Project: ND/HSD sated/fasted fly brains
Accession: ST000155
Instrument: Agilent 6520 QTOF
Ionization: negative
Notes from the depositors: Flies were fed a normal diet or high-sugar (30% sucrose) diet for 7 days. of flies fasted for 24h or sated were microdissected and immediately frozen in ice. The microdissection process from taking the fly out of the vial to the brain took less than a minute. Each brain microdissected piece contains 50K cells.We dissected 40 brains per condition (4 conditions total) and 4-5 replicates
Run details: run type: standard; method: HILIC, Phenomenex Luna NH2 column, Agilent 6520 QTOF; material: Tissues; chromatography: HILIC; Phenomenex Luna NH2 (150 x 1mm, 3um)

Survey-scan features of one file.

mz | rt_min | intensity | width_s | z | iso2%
966.000 | 2.53 | 3.1e4 | 16 | 1 | 17
955.971 | 2.53 | 2.7e4 | 16 | - | -
996.011 | 2.53 | 1.5e4 | 18 | 1 | 5
999.921 | 2.53 | 1.2e4 | 21 | 1 | 97
957.969 | 2.53 | 9.4e3 | 17 | 1 | 4
982.992 | 2.53 | 9.4e3 | 17 | 1 | -
806.987 | 2.53 | 4.0e3 | 29 | - | -
1033.988 | 2.53 | 2.3e3 | 20 | - | -
283.083 | 2.58 | 2.8e3 | 18 | 1 | 28
336.897 | 2.58 | 2.4e3 | 13 | - | -
956.974 | 2.59 | 5.1e3 | 18 | - | -
235.182 | 2.59 | 3.8e3 | 7 | - | -
1015.983 | 2.59 | 2.3e3 | 14 | - | -
233.154 | 2.63 | 8.9e3 | 4 | - | -
208.095 | 2.63 | 4.7e3 | 6 | - | -
393.096 | 2.63 | 2.5e3 | 11 | 1 | 46
357.120 | 2.64 | 4.5e3 | 7 | 1 | -
287.054 | 2.91 | 1.9e3 | 30 | - | -
256.091 | 2.94 | 2.7e3 | 24 | - | -
413.104 | 2.94 | 2.7e3 | 21 | 1 | -
255.088 | 2.99 | 1.4e4 | 23 | - | -
375.130 | 3.01 | 1.0e4 | 22 | 1 | -
411.107 | 3.01 | 6.3e3 | 24 | 1 | -
421.226 | 3.86 | 4.9e3 | 13 | 1 | 11
293.179 | 4.06 | 3.3e3 | 17 | 1 | -
427.126 | 4.12 | 2.6e4 | 55 | 1 | 8
313.040 | 4.12 | 7.0e3 | 78 | - | -
426.129 | 4.12 | 5.7e3 | 55 | - | -
391.017 | 4.12 | 5.3e3 | 101 | - | -
59.015 | 4.12 | 4.7e3 | 63 | - | -
134.047 | 4.12 | 4.6e3 | 23 | 1 | -
312.043 | 4.12 | 2.1e3 | 53 | - | -
248.044 | 4.12 | 2.0e3 | 36 | - | -
285.100 | 4.12 | 1.9e3 | 145 | - | -
245.043 | 4.14 | 6.1e4 | 69 | 1 | 34
119.035 | 4.14 | 1.9e4 | 79 | 1 | -
209.066 | 4.14 | 1.1e4 | 64 | 1 | 4
248.972 | 4.14 | 4.9e3 | 11 | - | -
89.025 | 4.14 | 3.0e3 | 33 | - | -
101.025 | 4.19 | 3.4e3 | 65 | - | -
265.147 | 4.32 | 4.4e3 | 20 | - | -
325.184 | 4.37 | 4.2e3 | 18 | - | -
241.073 | 4.47 | 3.1e4 | 23 | 1 | 2
311.169 | 4.57 | 3.6e3 | 17 | 1 | -
311.296 | 4.79 | 2.1e3 | 20 | 1 | -
210.921 | 4.84 | 2.1e3 | 29 | - | -
194.939 | 4.84 | 2.1e3 | 73 | - | -
379.251 | 5.09 | 3.0e3 | 17 | 1 | 18
283.264 | 5.11 | 8.4e4 | 20 | 1 | -
269.248 | 5.31 | 2.5e3 | 24 | 1 | -
251.095 | 5.34 | 5.7e3 | 26 | - | -
255.233 | 5.49 | 4.8e4 | 25 | 1 | -
241.216 | 5.74 | 2.3e3 | 39 | - | -
1040.037 | 5.91 | 2.0e4 | 4 | 1 | -
248.972 | 6.01 | 6.2e3 | 35 | - | -
313.217 | 6.09 | 4.7e3 | 36 | - | -
227.201 | 6.11 | 6.1e3 | 32 | 1 | -
210.924 | 6.11 | 2.7e3 | 29 | - | -
173.958 | 6.11 | 2.4e3 | 15 | - | -
258.920 | 6.12 | 2.3e3 | 42 | - | -
285.100 | 6.12 | 1.9e3 | 115 | - | -
303.232 | 6.34 | 2.7e3 | 32 | 1 | -
194.938 | 6.34 | 2.2e3 | 58 | - | -
336.898 | 6.34 | 2.0e3 | 236 | - | -
299.201 | 6.77 | 7.3e3 | 29 | 1 | -
247.045 | 6.77 | 2.0e3 | 28 | - | -
199.170 | 7.11 | 3.2e3 | 24 | 1 | -
286.911 | 7.39 | 2.6e3 | 179 | - | -
175.043 | 7.42 | 1.3e4 | 438 | - | -
207.069 | 7.42 | 8.2e3 | 446 | - | -
208.934 | 7.42 | 3.9e3 | 123 | - | -
210.926 | 7.44 | 2.8e3 | 19 | - | -
285.099 | 7.47 | 1.9e3 | 124 | - | -
247.045 | 7.57 | 2.1e3 | 99 | - | -
210.924 | 7.64 | 2.6e3 | 58 | - | -
956.975 | 7.69 | 2.1e3 | 150 | - | -
194.939 | 7.86 | 2.9e3 | 177 | - | -
258.920 | 7.87 | 1.9e3 | 115 | - | -
171.139 | 7.94 | 4.5e3 | 14 | 1 | -
176.045 | 8.01 | 2.0e3 | 177 | - | -
232.923 | 8.21 | 6.0e3 | 238 | - | -
157.123 | 8.34 | 9.6e3 | 11 | 1 | -
210.924 | 8.34 | 2.3e3 | 37 | - | -
207.012 | 8.51 | 1.2e4 | 8 | 1 | 7
143.107 | 8.69 | 3.6e3 | 12 | 1 | -
248.974 | 8.71 | 2.8e3 | 13 | - | -
133.991 | 8.76 | 3.3e3 | 8 | - | -
110.976 | 8.76 | 2.3e3 | 9 | - | -
248.975 | 9.04 | 2.9e3 | 7 | - | -
225.112 | 9.29 | 2.3e3 | 13 | - | -
208.934 | 9.44 | 2.9e3 | 42 | - | -
174.955 | 9.54 | 1.9e3 | 28 | - | -
210.922 | 9.61 | 2.0e3 | 29 | - | -
286.911 | 9.67 | 3.4e3 | 58 | - | -
232.923 | 9.69 | 7.3e3 | 145 | - | -
242.175 | 9.97 | 9.8e3 | 17 | 1 | -
173.957 | 10.01 | 2.4e3 | 65 | - | -
161.009 | 10.36 | 5.8e3 | 68 | - | -
125.043 | 10.39 | 5.3e3 | 68 | - | -
178.965 | 10.39 | 2.2e3 | 31 | - | -
